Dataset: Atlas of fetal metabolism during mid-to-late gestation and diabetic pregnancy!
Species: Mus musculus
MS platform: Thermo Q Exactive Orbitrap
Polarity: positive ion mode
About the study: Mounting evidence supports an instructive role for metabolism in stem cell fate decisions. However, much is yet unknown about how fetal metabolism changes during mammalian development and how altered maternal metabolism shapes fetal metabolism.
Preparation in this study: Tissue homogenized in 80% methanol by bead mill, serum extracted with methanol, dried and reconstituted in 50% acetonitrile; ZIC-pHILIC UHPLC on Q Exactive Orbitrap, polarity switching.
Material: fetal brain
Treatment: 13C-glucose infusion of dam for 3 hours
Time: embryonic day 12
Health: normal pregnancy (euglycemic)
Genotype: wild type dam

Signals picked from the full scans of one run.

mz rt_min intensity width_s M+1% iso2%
614.106 8.50 1.4e5 19 33 26
315.105 8.50 1.2e5 13 - -
168.028 8.50 1.1e5 23 - -
483.043 8.50 1.0e5 16 - -
195.016 8.50 8.7e4 19 - -
613.102 8.50 8.1e4 19 - -
628.122 8.50 6.9e4 19 47 58
382.146 8.50 5.6e4 13 - -
631.132 8.50 4.8e4 19 - -
248.075 8.50 4.3e4 13 - -
138.054 8.50 4.1e4 23 - -
630.067 8.50 3.8e4 23 - -
422.033 8.50 3.7e4 19 - -
257.148 8.50 3.7e4 172 - -
255.063 8.50 3.3e4 19 - -
180.086 8.50 2.8e4 54 - -
210.106 8.50 2.6e4 13 - -
134.081 8.50 2.3e4 42 - -
618.160 8.50 1.9e4 13 - -
239.148 8.50 1.8e4 42 - -
347.165 8.50 1.7e4 23 - -
564.095 8.56 2.1e5 13 - -
212.077 8.56 1.6e5 23 - -
639.069 8.56 1.5e5 16 - -
212.104 8.56 1.4e5 35 - -
146.026 8.56 9.3e4 22 - -
431.044 8.56 8.0e4 19 33 -
615.151 8.56 7.5e4 19 - -
433.051 8.56 7.5e4 16 22 -
212.023 8.56 4.5e4 16 - -
212.120 8.56 3.4e4 19 - -
257.041 8.56 2.8e4 13 - -
279.117 8.56 1.9e4 35 - -
235.091 8.61 1.2e5 19 - -
749.104 8.61 9.7e4 16 - -
375.042 8.61 9.3e4 16 - -
148.033 8.61 4.4e4 19 - -
106.086 8.61 3.5e4 83 - -
491.030 8.61 3.1e4 19 - -
639.121 8.61 2.6e4 38 - -
324.148 8.61 2.4e4 80 - -
450.016 8.61 2.4e4 22 - -
422.222 8.61 2.1e4 16 - -
635.097 8.66 1.3e5 13 - -
212.011 8.66 1.2e5 16 - -
569.053 8.66 1.1e5 19 27 -
156.098 8.66 7.7e4 54 - -
241.048 8.66 7.0e4 19 - -
890.122 8.66 4.4e4 16 - -
142.013 8.66 3.3e4 19 - -
382.132 8.66 3.0e4 22 - -
150.112 8.66 2.4e4 470 - -
95.060 8.66 1.7e4 26 - -
198.123 8.66 1.1e4 25 - -
262.102 8.72 1.1e5 28 21 -
776.116 8.72 6.1e4 13 - -
710.071 8.72 5.6e4 19 - -
156.069 8.72 5.2e4 16 - -
469.103 8.72 2.9e4 19 - -
156.090 8.72 2.3e4 35 - -
385.057 8.72 2.0e4 29 - -
156.063 8.72 1.8e4 26 - -
312.130 8.72 1.8e4 16 - -
297.094 8.72 1.8e4 13 - -
245.088 8.72 1.7e4 19 - -
186.148 8.72 1.4e4 45 - -
118.072 8.72 1.3e4 38 - -
142.008 8.77 1.5e5 19 - -
706.099 8.77 1.4e5 13 - -
157.073 8.77 1.0e5 32 - -
142.070 8.77 7.3e4 22 - -
367.163 8.77 7.0e4 19 - -
228.195 8.77 7.0e4 592 - -
466.018 8.77 6.9e4 16 - -
250.050 8.77 6.9e4 26 - -
587.065 8.77 6.7e4 13 - -
309.164 8.77 6.2e4 16 35 -
319.159 8.77 5.5e4 16 - -
142.048 8.77 5.5e4 16 - -
143.023 8.77 5.4e4 22 - -
283.281 8.77 5.0e4 112 - -
494.131 8.77 4.7e4 19 - -
728.080 8.77 4.3e4 13 - -
142.018 8.77 4.3e4 16 - -
847.118 8.77 4.3e4 13 - -
264.038 8.77 4.2e4 22 - -
607.037 8.77 4.1e4 13 - -
315.184 8.77 4.0e4 19 - -
146.164 8.77 3.3e4 13 - -
142.002 8.77 3.0e4 22 - -
142.033 8.77 2.9e4 19 - -
246.048 8.77 2.6e4 16 - -
263.122 8.77 2.4e4 13 - -
142.051 8.77 2.2e4 19 - -
431.089 8.77 2.2e4 16 - -
217.081 8.77 2.2e4 170 - -
375.094 8.77 2.1e4 19 - -
349.052 8.77 1.8e4 16 - -
335.102 8.77 1.4e4 16 - -
82.052 8.77 1.4e4 13 - -
394.187 8.77 1.2e4 155 - -
276.154 8.82 2.0e5 19 12 -
268.101 8.82 1.5e5 22 11 -
446.044 8.82 1.4e5 16 - -
220.003 8.82 1.2e5 29 - -
343.010 8.82 9.0e4 19 - -
221.076 8.82 6.0e4 25 - -
141.982 8.82 5.3e4 19 - -
156.070 8.82 4.9e4 26 - -
156.128 8.82 4.5e4 25 - -
232.139 8.82 4.4e4 16 - -
223.073 8.82 4.3e4 19 - -
156.101 8.82 3.0e4 35 - -
233.148 8.82 2.6e4 13 - -
304.160 8.82 2.6e4 26 - -
185.989 8.82 2.5e4 22 - -
156.085 8.82 2.2e4 26 - -
171.087 8.82 2.0e4 29 - -
236.072 8.82 1.9e4 54 - -
262.025 8.82 1.8e4 19 - -
228.060 8.82 1.6e4 16 - -
663.057 8.87 5.4e4 13 - -
327.007 8.87 4.5e4 29 - -
235.079 8.87 2.5e4 48 - -
247.139 8.87 2.1e4 13 - -
262.138 8.87 1.8e4 13 - -
335.072 8.93 1.2e5 19 - -
205.034 8.93 6.3e4 32 - -
422.976 8.93 5.3e4 16 - -
403.002 8.93 3.7e4 13 - -
179.981 8.93 3.4e4 29 - -
248.086 8.93 2.8e4 22 - -
283.966 8.93 2.1e4 23 - -
136.096 8.93 1.9e4 26 - -
212.341 8.93 1.5e4 71 - -
120.966 8.93 1.5e4 19 - -
304.078 8.93 1.4e4 16 - -
205.081 8.98 8.9e4 19 - -
299.968 8.98 5.2e4 16 - -
233.112 8.98 4.2e4 19 - -
492.006 8.98 3.8e4 19 - -
146.980 8.98 3.7e4 221 - -
142.086 8.98 3.0e4 558 - -
212.139 8.98 2.9e4 19 - -
186.159 8.98 1.6e4 19 - -
380.156 8.98 1.6e4 25 - -
321.950 8.98 1.6e4 23 - -
706.509 8.98 1.0e4 16 - -
150.067 9.03 1.7e5 26 - -
324.057 9.03 1.2e5 22 - -
588.084 9.03 9.2e4 16 - -
338.084 9.03 5.6e4 29 - -
88.112 9.03 5.0e4 22 - -
379.934 9.03 4.7e4 16 - -
402.054 9.03 4.4e4 23 - -
261.984 9.03 3.8e4 16 - -
132.065 9.03 3.7e4 102 - -
212.111 9.03 3.2e4 143 - -
389.129 9.03 3.1e4 26 - -
310.096 9.03 3.1e4 39 - -
310.085 9.03 2.9e4 93 - -
112.050 9.03 2.8e4 23 - -
157.096 9.03 2.3e4 183 - -
401.916 9.03 2.3e4 19 - -
321.128 9.03 2.2e4 16 - -
408.074 9.03 1.9e4 16 - -
499.893 9.03 1.4e4 16 - -
190.070 9.03 1.2e4 16 - -
383.114 9.09 1.9e5 19 14 -
212.086 9.09 1.7e5 165 - -
120.065 9.09 1.3e5 35 - -
219.025 9.09 8.8e4 19 - -
184.006 9.09 6.7e4 23 - -
617.820 9.09 5.6e4 26 - -
469.047 9.09 3.6e4 16 - -
215.101 9.09 3.4e4 32 - -
152.070 9.09 3.2e4 16 - -
450.075 9.09 3.2e4 16 - -
545.042 9.09 2.7e4 13 - -
166.107 9.09 2.7e4 724 - -
459.900 9.09 2.7e4 16 - -
266.085 9.09 2.6e4 16 - -
706.080 9.09 2.6e4 38 - -
457.924 9.09 2.5e4 16 - -
265.138 9.09 2.5e4 13 - -
332.052 9.09 2.5e4 26 - -
452.082 9.09 2.3e4 19 - -
279.685 9.09 2.1e4 26 - -
353.919 9.09 1.6e4 13 - -
346.039 9.09 1.5e4 26 - -
284.132 9.09 1.3e4 13 - -
266.072 9.09 1.1e4 16 - -
192.049 9.09 1.1e4 23 - -
212.125 9.14 1.3e5 35 - -
198.075 9.14 7.3e4 19 23 23
278.062 9.14 7.0e4 23 - -
243.025 9.14 6.9e4 26 - -
212.080 9.14 6.6e4 162 - -
617.946 9.14 6.5e4 23 - -
618.071 9.14 6.2e4 35 - -
283.017 9.14 5.8e4 23 - -
188.175 9.14 4.2e4 135 - -
284.082 9.14 4.0e4 26 - -
279.046 9.14 3.6e4 13 - -
249.045 9.14 3.6e4 26 - -
154.044 9.14 3.6e4 814 - -
289.037 9.14 3.5e4 19 - -
160.096 9.14 3.5e4 490 - -
256.927 9.14 3.5e4 23 - -
278.908 9.14 3.2e4 23 - -
288.031 9.14 3.1e4 16 - -
261.119 9.14 3.1e4 48 - -
184.141 9.14 2.9e4 32 - -
266.049 9.14 2.8e4 16 - -
333.085 9.14 2.7e4 81 - -
414.882 9.14 2.6e4 19 - -
244.029 9.14 2.5e4 19 - -
293.144 9.14 2.5e4 19 - -
246.035 9.14 2.5e4 19 - -
705.936 9.14 2.3e4 38 - -
286.027 9.14 2.3e4 16 - -
336.892 9.14 2.3e4 16 - -
280.069 9.14 2.2e4 23 - -
245.032 9.14 2.2e4 19 - -
191.110 9.14 2.1e4 232 - -
358.874 9.14 2.0e4 16 - -
238.091 9.14 1.6e4 42 - -
617.694 9.14 1.6e4 23 - -
193.987 9.14 1.3e4 26 - -
496.968 9.14 1.3e4 13 - -
247.039 9.14 1.1e4 19 - -
287.031 9.14 1.1e4 13 - -
312.118 9.20 2.0e5 16 - -
311.115 9.20 1.6e5 16 - -
261.036 9.20 1.4e5 19 - -
212.011 9.20 1.3e5 19 - -
313.122 9.20 1.3e5 16 - -
227.222 9.20 1.1e5 32 14 -
204.061 9.20 1.1e5 16 - -
318.138 9.20 8.8e4 16 33 -
267.056 9.20 7.9e4 19 - -
314.125 9.20 6.6e4 16 - -
174.015 9.20 5.8e4 19 - -
315.128 9.20 5.7e4 16 - -
212.114 9.20 5.6e4 32 - -
264.046 9.20 5.4e4 19 - -
247.102 9.20 5.3e4 16 - -
228.122 9.20 4.8e4 120 - -
262.039 9.20 4.3e4 19 - -
240.924 9.20 3.9e4 26 - -
192.986 9.20 3.7e4 13 - -
176.961 9.20 3.6e4 29 - -
263.042 9.20 3.2e4 19 - -
276.046 9.20 2.6e4 16 - -
284.021 9.20 2.5e4 19 - -
706.222 9.20 2.5e4 42 - -
274.039 9.20 2.3e4 16 - -
706.366 9.20 1.9e4 42 - -
285.024 9.20 1.9e4 13 - -
308.072 9.20 1.8e4 16 - -
198.942 9.20 1.7e4 19 - -
104.042 9.20 1.6e4 127 - -
338.900 9.20 1.5e4 16 - -
201.111 9.20 1.2e4 261 - -
218.124 9.20 1.2e4 16 - -
171.005 9.25 1.3e5 19 14 10
282.099 9.25 5.2e4 38 - -
273.035 9.25 5.1e4 19 - -
142.947 9.25 5.0e4 29 - -
188.031 9.25 4.6e4 19 - -
500.020 9.25 3.7e4 22 - -
122.081 9.25 3.1e4 189 - -
618.321 9.25 2.6e4 57 - -
313.028 9.25 2.5e4 13 - -
191.041 9.25 2.5e4 13 - -
303.046 9.25 2.3e4 32 - -
219.097 9.25 2.3e4 16 - -
408.105 9.25 2.2e4 16 - -
218.983 9.25 1.8e4 84 - -
195.997 9.25 1.8e4 13 - -
278.053 9.25 1.5e4 13 - -
323.010 9.25 1.0e4 16 - -
231.010 9.30 1.0e5 19 - -
293.135 9.30 6.4e4 16 - -
291.046 9.30 3.0e4 16 - -
338.013 9.30 3.0e4 13 - -
294.139 9.30 2.5e4 13 - -
347.165 9.30 2.5e4 16 - -
246.984 9.30 2.4e4 16 - -
346.123 9.30 1.6e4 16 - -
270.180 9.30 1.1e4 13 - -
190.106 9.36 2.1e5 409 - -
333.058 9.36 1.3e5 19 - -
292.132 9.36 9.2e4 16 - -
316.031 9.36 8.4e4 19 - -
589.041 9.36 4.9e4 16 - -
428.077 9.36 4.6e4 16 - -
595.061 9.36 3.9e4 13 - -
186.015 9.36 3.8e4 16 - -
665.035 9.36 2.5e4 13 - -
295.148 9.36 2.3e4 54 - -
298.021 9.36 2.0e4 16 - -
408.017 9.36 1.9e4 19 - -
205.117 9.36 1.3e4 16 - -
415.209 9.36 9.0e3 48 - -
587.096 9.41 2.1e5 19 50 -
586.092 9.41 1.9e5 19 - -
226.055 9.41 1.4e5 26 - -
589.103 9.41 1.0e5 19 - -
337.170 9.41 9.3e4 19 - -
343.190 9.41 7.9e4 16 - -
427.093 9.41 5.7e4 19 - -
212.135 9.41 5.0e4 70 - -
212.077 9.41 4.8e4 68 - -
315.184 9.41 4.6e4 22 - -
338.173 9.41 3.8e4 16 - -
221.992 9.41 2.5e4 19 - -
567.059 9.41 2.3e4 13 - -
339.177 9.41 2.2e4 19 - -
340.180 9.41 1.7e4 13 - -
595.123 9.41 1.7e4 13 - -
410.024 9.41 1.7e4 22 - -
311.170 9.41 1.7e4 16 - -
301.168 9.41 1.7e4 22 - -
365.128 9.41 1.5e4 16 - -
218.138 9.41 1.2e4 137 - -
212.129 9.46 1.9e5 38 - -
309.164 9.46 7.2e4 22 - -
205.154 9.46 4.8e4 26 - -
366.095 9.46 3.5e4 16 - -
184.043 9.46 3.1e4 19 - -
725.922 9.46 3.0e4 32 - -
310.167 9.46 2.7e4 22 - -
214.970 9.46 2.6e4 54 - -
244.117 9.46 2.1e4 130 - -
250.037 9.46 1.0e4 32 - -
410.182 9.46 1.0e4 22 - -
318.153 9.46 9.9e3 35 - -
256.164 9.52 1.2e5 593 14 -
627.946 9.52 1.0e5 29 31 19
621.692 9.52 5.3e4 29 - -
618.196 9.52 4.2e4 51 - -
605.976 9.52 4.0e4 26 - -
709.645 9.52 3.5e4 32 60 -
828.085 9.52 3.0e4 55 - -
538.081 9.52 3.0e4 16 - -
318.176 9.52 3.0e4 19 - -
621.943 9.52 2.4e4 22 - -
438.115 9.52 2.1e4 13 - -
321.056 9.52 1.8e4 26 - -
244.189 9.52 1.7e4 183 - -
198.112 9.52 1.6e4 184 - -
226.106 9.52 1.6e4 87 - -
182.023 9.52 1.3e4 26 - -
114.055 9.52 1.2e4 856 - -
290.071 9.52 9.9e3 38 - -
201.159 9.52 9.8e3 25 - -
214.124 9.52 9.4e3 22 - -
217.178 9.52 8.8e3 22 - -
546.996 9.57 1.6e5 26 26 16
212.105 9.57 1.5e5 84 - -
710.075 9.57 1.2e5 29 - -
136.061 9.57 1.1e5 108 9 -
621.441 9.57 1.0e5 52 - -
574.006 9.57 9.2e4 26 50 -
621.316 9.57 8.5e4 58 - -
364.063 9.57 8.2e4 22 - -
576.013 9.57 7.5e4 26 41 21
710.218 9.57 7.2e4 38 - -
348.068 9.57 7.2e4 26 14 -
709.788 9.57 7.2e4 45 - -
586.974 9.57 6.8e4 29 - -
180.044 9.57 6.4e4 35 - -
136.051 9.57 6.3e4 22 - -
97.991 9.57 5.2e4 38 - -
383.215 9.57 4.8e4 217 25 -
184.047 9.57 3.6e4 45 - -
589.006 9.57 3.3e4 22 - -
621.817 9.57 3.0e4 58 - -
425.044 9.57 2.4e4 22 - -
280.113 9.57 2.4e4 19 - -
528.036 9.57 2.4e4 19 - -
199.032 9.57 2.3e4 26 - -
427.051 9.57 2.2e4 22 - -
545.947 9.57 2.1e4 22 - -
160.043 9.57 1.7e4 13 - -
157.028 9.57 1.5e4 29 - -
136.056 9.57 1.5e4 19 - -
126.999 9.57 1.3e4 16 - -
195.064 9.57 1.1e4 171 - -
421.198 9.57 9.6e3 19 - -
180.060 9.62 1.0e5 16 17 -
709.932 9.62 9.1e4 58 - -
135.048 9.62 7.3e4 19 - -
532.978 9.62 4.0e4 22 51 -
159.039 9.62 3.3e4 16 - -
621.065 9.62 3.0e4 32 - -
710.504 9.62 2.9e4 68 - -
534.984 9.62 2.7e4 22 - -
827.919 9.62 2.3e4 58 112 -
